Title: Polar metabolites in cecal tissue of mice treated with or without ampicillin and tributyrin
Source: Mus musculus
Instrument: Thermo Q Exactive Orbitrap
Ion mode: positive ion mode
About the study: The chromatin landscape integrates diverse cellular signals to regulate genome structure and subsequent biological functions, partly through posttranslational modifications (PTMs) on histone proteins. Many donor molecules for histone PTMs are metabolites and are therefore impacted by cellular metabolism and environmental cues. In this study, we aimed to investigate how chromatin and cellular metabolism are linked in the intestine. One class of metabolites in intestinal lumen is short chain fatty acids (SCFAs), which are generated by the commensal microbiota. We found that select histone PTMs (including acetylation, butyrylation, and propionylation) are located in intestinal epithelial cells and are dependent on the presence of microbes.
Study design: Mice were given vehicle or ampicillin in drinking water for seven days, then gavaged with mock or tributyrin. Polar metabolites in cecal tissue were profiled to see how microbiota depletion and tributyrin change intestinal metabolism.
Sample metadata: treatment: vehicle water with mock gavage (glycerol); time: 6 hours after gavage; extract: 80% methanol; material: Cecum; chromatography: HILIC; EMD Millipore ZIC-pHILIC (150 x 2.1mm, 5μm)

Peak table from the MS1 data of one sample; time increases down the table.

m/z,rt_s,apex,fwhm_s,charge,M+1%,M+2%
200.103,884,1.0e5,17,-,-,-
373.070,884,9.6e4,17,-,-,-
391.159,884,8.9e4,15,-,-,-
141.066,884,8.5e4,17,-,-,-
256.094,884,7.3e4,22,-,-,-
387.190,884,7.3e4,17,-,-,-
110.060,884,5.7e4,41,-,-,-
257.149,884,5.4e4,9,-,-,-
571.112,884,2.6e5,15,1,18,5
452.044,884,2.6e5,20,1,17,-
72.983,886,4.8e5,15,-,-,-
374.066,886,4.0e5,17,1,12,-
426.047,886,3.0e5,20,-,-,-
107.053,886,2.0e5,20,-,-,-
244.191,886,1.3e5,57,-,-,-
294.118,886,1.2e5,15,-,-,-
140.034,886,1.1e5,15,-,-,-
97.027,886,1.0e5,18,-,-,-
285.561,886,6.0e4,7,-,-,-
156.066,886,5.5e4,17,-,-,-
245.113,886,5.4e4,11,-,-,-
637.135,886,9.5e4,22,-,-,-
523.166,886,9.1e4,13,1,21,-
451.048,886,7.9e4,18,-,-,-
600.185,886,7.7e4,18,1,25,-
703.119,886,7.4e4,13,1,31,-
133.097,887,3.6e5,18,-,-,-
194.058,887,3.3e5,15,-,-,-
97.028,887,3.0e5,18,-,-,-
158.092,887,2.2e5,15,-,-,-
114.055,887,2.1e5,24,-,-,-
286.060,887,1.3e5,15,-,-,-
352.063,887,1.2e5,13,-,-,-
218.150,887,8.2e4,20,-,-,-
351.198,887,8.0e4,9,-,-,-
101.107,887,6.4e4,13,-,-,-
131.081,887,6.3e4,24,-,-,-
137.059,887,5.6e4,22,-,-,-
473.120,888,3.3e5,15,1,16,3
768.122,888,2.8e5,17,1,25,-
541.147,888,2.4e5,20,1,18,-
698.172,888,5.7e4,18,1,31,-
116.070,889,6.7e5,49,-,-,-
130.097,889,3.4e5,18,-,-,-
360.150,889,2.0e5,32,-,-,-
160.073,889,1.3e5,20,-,-,-
163.060,889,1.2e5,28,-,-,-
412.113,889,8.3e4,7,-,-,-
226.180,889,7.9e4,47,-,-,-
251.070,891,6.8e5,15,-,-,-
370.052,891,1.4e5,26,-,-,-
325.113,891,1.3e5,30,-,-,-
245.150,891,1.0e5,15,-,-,-
269.115,891,8.5e4,15,-,-,-
158.104,891,7.7e4,28,-,-,-
173.092,891,7.3e4,8,-,-,-
83.085,891,6.1e4,41,-,-,-
250.093,891,5.5e4,11,-,-,-
532.088,891,1.1e5,11,1,19,-
343.123,893,2.3e5,30,-,-,-
198.085,893,1.4e5,15,-,-,-
252.108,893,1.3e5,43,-,-,-
89.079,893,1.1e5,47,-,-,-
318.177,893,9.5e4,13,-,-,-
295.092,893,8.0e4,11,-,-,-
142.086,893,7.6e4,36,-,-,-
76.076,893,7.4e4,26,-,-,-
220.082,893,6.2e4,11,-,-,-
234.097,893,5.5e4,9,-,-,-
717.115,893,2.5e5,17,1,23,-
733.089,893,7.8e4,19,1,27,11
755.099,893,7.0e4,20,1,33,-
365.106,895,2.5e5,13,-,-,-
204.087,895,2.0e5,13,-,-,-
175.083,895,1.4e5,13,-,-,-
214.059,895,1.4e5,28,-,-,-
275.160,895,1.3e5,19,-,-,-
251.103,895,1.2e5,9,-,-,-
379.195,895,1.2e5,8,-,-,-
192.050,895,9.0e4,17,-,-,-
177.039,895,7.7e4,11,-,-,-
100.039,895,7.7e4,17,-,-,-
156.150,895,6.7e4,13,-,-,-
85.028,895,6.6e4,32,-,-,-
256.165,895,6.5e4,11,-,-,-
386.026,895,6.3e4,9,-,-,-
202.071,895,5.5e4,8,-,-,-
88.039,897,5.9e5,28,-,-,-
102.128,897,4.4e5,102,-,-,-
206.048,897,3.8e5,11,-,-,-
234.077,897,1.1e5,17,-,-,-
158.118,897,1.0e5,55,-,-,-
97.076,897,7.8e4,34,-,-,-
236.113,897,6.9e4,10,-,-,-
157.097,897,6.5e4,22,-,-,-
655.154,897,2.8e5,11,1,26,7
677.138,897,1.0e5,11,1,20,-
757.383,897,8.4e4,13,1,34,-
650.207,897,7.9e4,11,1,27,-
655.310,897,6.3e4,15,2,62,-
134.081,899,6.3e5,40,-,-,-
219.097,899,5.6e5,11,-,-,-
346.047,899,5.6e5,13,-,-,-
276.119,899,5.0e5,13,1,12,-
179.048,899,3.6e5,15,-,-,-
139.098,899,2.0e5,64,-,-,-
76.021,899,1.2e5,13,-,-,-
233.059,899,1.2e5,10,-,-,-
309.129,899,1.1e5,15,-,-,-
162.022,899,6.8e4,11,-,-,-
272.160,899,6.5e4,10,-,-,-
126.055,899,5.6e4,15,-,-,-
519.179,899,5.1e5,13,1,19,8
615.175,899,3.6e5,10,1,25,9
748.298,899,9.5e4,19,1,32,10
84.044,901,3.4e5,10,-,-,-
167.013,901,1.0e5,55,-,-,-
337.079,901,8.9e4,12,-,-,-
92.070,901,8.4e4,21,-,-,-
144.065,901,6.5e4,15,-,-,-
338.342,901,5.8e4,11,-,-,-
264.048,901,5.4e4,8,-,-,-
553.119,901,1.3e5,21,1,17,-
591.103,901,1.0e5,13,1,25,-
637.159,901,9.7e4,12,1,26,8
226.071,902,1.1e5,6,-,-,-
158.154,902,9.5e4,30,-,-,-
266.160,902,8.7e4,17,-,-,-
326.108,904,1.4e5,10,-,-,-
247.165,904,1.3e5,25,-,-,-
195.123,904,9.4e4,19,-,-,-
171.149,904,8.4e4,53,-,-,-
91.095,904,5.9e4,15,-,-,-
513.140,905,6.6e5,13,1,18,3
529.114,905,2.2e5,13,1,18,-
482.199,905,6.7e4,15,1,24,-
627.175,905,5.6e4,17,1,26,14
59.073,906,4.9e5,10,-,-,-
60.081,906,3.6e5,46,-,-,-
184.154,906,2.3e5,13,-,-,-
71.073,906,1.7e5,12,-,-,-
125.071,906,1.4e5,66,-,-,-
425.044,906,1.3e5,17,-,-,-
115.063,906,1.2e5,60,-,-,-
538.782,907,1.8e5,27,2,33,-
696.205,907,7.5e4,12,1,24,-
98.984,908,4.1e5,13,-,-,-
288.075,908,2.3e5,15,-,-,-
389.122,908,1.9e5,13,-,-,-
80.973,908,1.4e5,19,-,-,-
306.093,908,1.3e5,15,-,-,-
550.206,909,2.8e5,10,1,16,-
578.228,909,7.6e4,13,1,19,-
718.708,909,5.3e4,27,-,-,-
59.073,910,5.4e5,8,-,-,-
114.091,910,4.3e5,95,-,-,-
427.106,910,3.0e5,11,-,-,-
300.192,910,1.1e5,21,-,-,-
538.531,911,1.6e5,25,2,75,-
613.195,911,8.7e4,15,1,21,-
471.141,911,7.1e4,13,1,15,22
395.161,912,4.9e5,21,-,-,-
183.991,912,2.2e5,15,-,-,-
717.705,912,1.5e5,27,3,118,-
493.124,912,8.8e4,15,1,15,-
152.124,914,2.1e5,13,-,-,-
98.984,916,3.9e5,10,-,-,-
265.072,916,3.5e5,71,-,-,-
175.071,916,3.1e5,11,-,-,-
184.156,916,1.6e5,13,-,-,-
281.103,916,1.5e5,46,-,-,-
336.140,916,1.3e5,10,-,-,-
155.107,916,1.3e5,60,-,-,-
154.074,918,5.6e5,19,-,-,-
131.034,918,3.4e5,19,-,-,-
282.099,918,3.1e5,74,-,-,-
249.108,918,3.1e5,15,-,-,-
58.064,918,2.6e5,25,-,-,-
156.042,918,1.6e5,10,-,-,-
183.993,918,1.4e5,11,-,-,-
264.076,918,1.1e5,48,-,-,-
353.109,918,8.2e4,11,-,-,-
203.055,918,7.1e4,8,-,-,-
56.050,920,4.3e5,21,-,-,-
262.151,920,1.9e5,19,-,-,-
148.002,920,1.5e5,17,-,-,-
189.087,920,1.3e5,17,-,-,-
135.101,922,3.7e5,50,-,-,-
85.028,922,2.7e5,15,-,-,-
172.060,923,3.6e5,15,-,-,-
172.116,923,1.3e5,189,-,-,-
317.083,923,1.0e5,8,-,-,-
346.047,925,2.4e5,19,-,-,-
156.042,925,1.1e5,15,-,-,-
195.123,925,1.1e5,65,-,-,-
157.080,925,1.1e5,17,-,-,-
374.096,925,9.4e4,10,-,-,-
124.059,925,9.0e4,178,-,-,-
148.097,925,8.9e4,199,-,-,-
289.162,925,8.8e4,15,-,-,-
101.071,925,8.7e4,88,-,-,-
111.092,925,6.1e4,21,-,-,-
275.171,927,1.3e5,13,-,-,-
140.082,927,1.2e5,152,-,-,-
84.081,927,9.2e4,17,-,-,-
191.111,927,8.4e4,81,-,-,-
259.140,927,7.1e4,10,-,-,-
133.061,927,5.7e4,23,-,-,-
226.071,929,2.7e5,13,-,-,-
144.618,929,2.2e5,15,-,-,-
303.177,929,1.4e5,17,-,-,-
95.060,929,1.2e5,745,-,-,-
180.086,929,1.1e5,17,-,-,-
186.053,929,8.3e4,11,-,-,-
311.160,929,7.6e4,8,-,-,-
234.145,929,7.5e4,13,-,-,-
345.105,929,6.6e4,8,-,-,-
184.154,929,6.1e4,10,-,-,-
252.048,929,5.9e4,19,-,-,-
92.070,929,5.6e4,178,-,-,-
652.230,930,5.9e4,15,1,29,-
116.070,931,6.1e5,50,-,-,-
234.077,931,4.5e5,23,-,-,-
306.129,931,2.6e5,29,-,-,-
274.103,931,1.7e5,27,-,-,-
110.071,931,1.5e5,34,-,-,-
64.016,931,1.2e5,27,-,-,-
103.086,931,9.0e4,185,-,-,-
198.097,931,7.6e4,15,-,-,-
314.134,931,7.5e4,12,-,-,-
60.056,931,7.0e4,29,-,-,-
126.077,931,6.9e4,25,-,-,-
164.092,931,5.7e4,25,-,-,-
277.095,931,5.5e4,15,-,-,-
444.152,931,6.9e4,19,1,12,-
250.051,933,6.5e5,23,-,-,-
144.066,933,5.8e5,13,1,9,-
306.093,933,2.5e5,25,1,17,-
335.064,933,2.4e5,19,-,-,-
98.060,933,1.8e5,15,-,-,-
247.165,933,1.6e5,40,-,-,-
136.097,933,1.6e5,38,-,-,-
202.071,933,1.4e5,15,-,-,-
277.103,933,1.4e5,31,-,-,-
203.052,933,1.3e5,10,-,-,-
310.113,933,1.3e5,17,-,-,-
70.065,933,9.9e4,19,-,-,-
421.193,933,8.1e4,8,-,-,-
309.166,933,5.4e4,10,-,-,-
449.107,933,9.0e4,15,-,-,-
465.082,933,6.3e4,17,1,20,-
187.019,935,2.4e5,19,-,-,-
261.156,935,1.0e5,13,-,-,-
178.009,935,9.5e4,13,-,-,-
194.102,935,7.3e4,13,-,-,-
428.178,935,6.9e4,13,-,-,-
193.982,935,6.6e4,12,-,-,-
156.027,935,6.0e4,10,-,-,-
527.159,935,2.9e5,17,1,19,5
559.096,935,1.7e5,21,1,15,-
543.133,935,1.5e5,17,1,21,9
522.204,935,6.8e4,21,1,28,-
157.061,937,2.4e5,15,-,-,-
139.055,937,2.4e5,15,-,-,-
271.104,937,9.5e4,17,-,-,-
175.071,937,8.5e4,23,-,-,-
245.563,937,8.5e4,13,-,-,-
70.029,937,7.7e4,19,-,-,-
511.097,937,6.4e5,13,1,16,4
559.159,937,3.4e5,25,1,30,4
456.201,937,1.3e5,13,1,21,-
638.214,937,6.8e4,15,1,26,-
533.079,937,5.5e4,12,1,14,-
74.024,939,6.1e5,15,-,-,-
378.071,939,1.1e5,17,-,-,-
324.045,939,5.5e4,27,-,-,-
527.071,939,2.0e5,13,1,17,8
515.112,939,9.6e4,15,1,22,-
593.089,939,5.5e4,15,1,26,-
112.050,941,4.8e5,19,-,-,-
245.061,941,3.8e5,17,-,-,-
285.119,941,2.8e5,17,-,-,-
245.124,941,1.2e5,12,-,-,-
241.118,941,1.1e5,15,-,-,-
232.140,941,1.1e5,21,-,-,-
198.037,941,6.6e4,12,-,-,-
135.042,941,6.3e4,17,-,-,-
408.090,941,6.1e4,13,-,-,-
115.050,941,5.7e4,40,-,-,-
134.081,943,4.5e5,15,-,-,-
158.045,943,3.4e5,13,-,-,-
275.052,943,2.7e5,13,-,-,-
212.067,943,8.9e4,12,-,-,-
59.073,943,5.7e4,12,-,-,-
306.058,946,4.8e5,12,1,12,-
178.071,946,2.1e5,15,-,-,-
203.055,946,6.5e4,38,-,-,-
220.081,946,6.2e4,42,-,-,-
144.982,948,3.2e5,32,-,-,-
219.097,948,1.2e5,19,-,-,-
250.998,948,1.2e5,17,-,-,-
332.156,948,1.0e5,13,-,-,-
114.055,948,9.9e4,178,-,-,-
249.108,948,9.3e4,17,-,-,-
205.118,948,8.6e4,27,-,-,-
214.047,948,8.4e4,12,-,-,-
367.016,948,7.5e4,12,-,-,-
252.108,948,6.8e4,57,-,-,-
249.054,948,6.8e4,17,-,-,-
273.144,948,6.5e4,19,-,-,-
353.021,948,6.1e4,8,-,-,-
140.011,950,4.0e5,13,-,-,-
345.035,950,3.6e5,12,-,-,-
190.047,950,2.2e5,13,-,-,-
210.977,950,1.9e5,17,-,-,-
305.145,950,1.4e5,15,-,-,-
199.017,950,1.2e5,15,-,-,-
356.087,950,8.9e4,12,-,-,-
218.079,950,6.4e4,13,-,-,-
72.985,952,1.5e5,8,-,-,-
276.084,952,1.1e5,15,-,-,-
188.055,952,9.1e4,17,-,-,-
582.061,953,2.8e5,17,1,18,5
598.035,953,1.5e5,15,1,21,-
754.075,953,6.2e4,15,-,-,-
256.081,954,7.2e4,21,-,-,-
227.115,954,6.1e4,15,-,-,-
142.050,954,5.5e4,11,-,-,-
200.055,954,5.4e4,15,-,-,-
212.055,954,5.4e4,13,-,-,-
497.057,955,3.4e5,11,1,14,4
519.040,955,1.4e5,13,1,15,-
771.167,955,1.3e5,15,1,31,10
542.069,955,7.0e4,17,1,18,-
302.063,956,2.0e5,19,-,-,-
195.088,956,8.1e4,136,-,-,-
391.171,956,6.9e4,15,-,-,-
242.079,956,6.7e4,15,-,-,-
347.025,956,6.4e4,15,-,-,-
185.630,956,5.9e4,11,-,-,-
649.079,956,1.3e5,13,1,23,6
671.061,956,9.9e4,11,1,21,-
144.102,958,2.4e5,19,-,-,-
315.080,958,2.3e5,19,-,-,-
97.028,958,2.2e5,15,-,-,-
284.053,958,1.8e5,15,-,-,-
318.129,958,5.9e4,32,-,-,-
87.044,958,5.7e4,21,-,-,-
600.225,958,9.1e4,25,1,27,6
622.034,958,5.8e4,13,1,14,-
260.053,960,1.8e5,15,-,-,-
158.081,960,6.1e4,176,-,-,-
295.113,960,5.5e4,27,-,-,-
639.125,960,1.9e5,19,1,23,7
752.073,960,1.8e5,11,1,21,-
497.116,960,1.5e5,15,2,36,-
465.993,960,1.3e5,17,1,12,7
774.055,960,7.9e4,11,1,26,-
550.128,960,5.4e4,15,-,-,-
185.128,962,2.6e5,19,-,-,-
369.250,962,2.0e5,21,1,17,-
212.067,962,1.3e5,15,-,-,-
214.647,962,1.3e5,15,-,-,-
214.099,962,1.1e5,71,-,-,-
342.070,962,7.6e4,17,-,-,-
296.064,962,7.3e4,17,-,-,-
199.132,962,5.6e4,19,-,-,-
450.019,962,2.6e5,15,1,12,3
855.066,962,2.3e5,11,1,25,8
568.138,962,8.4e4,17,1,24,11
276.196,964,5.1e5,180,-,-,-
114.091,964,3.8e5,9,-,-,-
176.067,964,2.7e5,15,-,-,-
99.055,964,1.4e5,826,-,-,-
241.155,964,1.3e5,174,-,-,-
353.134,964,1.2e5,19,-,-,-
360.076,964,8.8e4,48,-,-,-
250.092,964,7.2e4,23,-,-,-
332.145,964,7.1e4,15,-,-,-
316.103,964,6.4e4,31,-,-,-
204.147,964,5.4e4,17,-,-,-
262.103,966,3.1e5,17,-,-,-
191.066,966,2.2e5,25,-,-,-
256.165,966,8.1e4,155,-,-,-
264.108,966,7.2e4,21,-,-,-
255.065,966,5.4e4,13,-,-,-
639.073,966,2.0e5,13,1,17,6
832.039,966,5.7e4,13,1,21,-
247.140,967,2.9e5,21,-,-,-
205.155,967,2.3e5,21,1,12,-
197.056,967,1.2e5,15,-,-,-
133.080,967,9.6e4,25,-,-,-
126.055,967,8.4e4,209,-,-,-
242.066,967,6.5e4,17,-,-,-
630.072,968,1.9e5,15,1,20,4
646.045,968,9.8e4,15,1,22,10
819.125,968,8.9e4,11,1,29,-
116.070,969,4.4e5,102,-,-,-
138.055,969,2.0e5,13,-,-,-
296.098,969,1.0e5,15,-,-,-
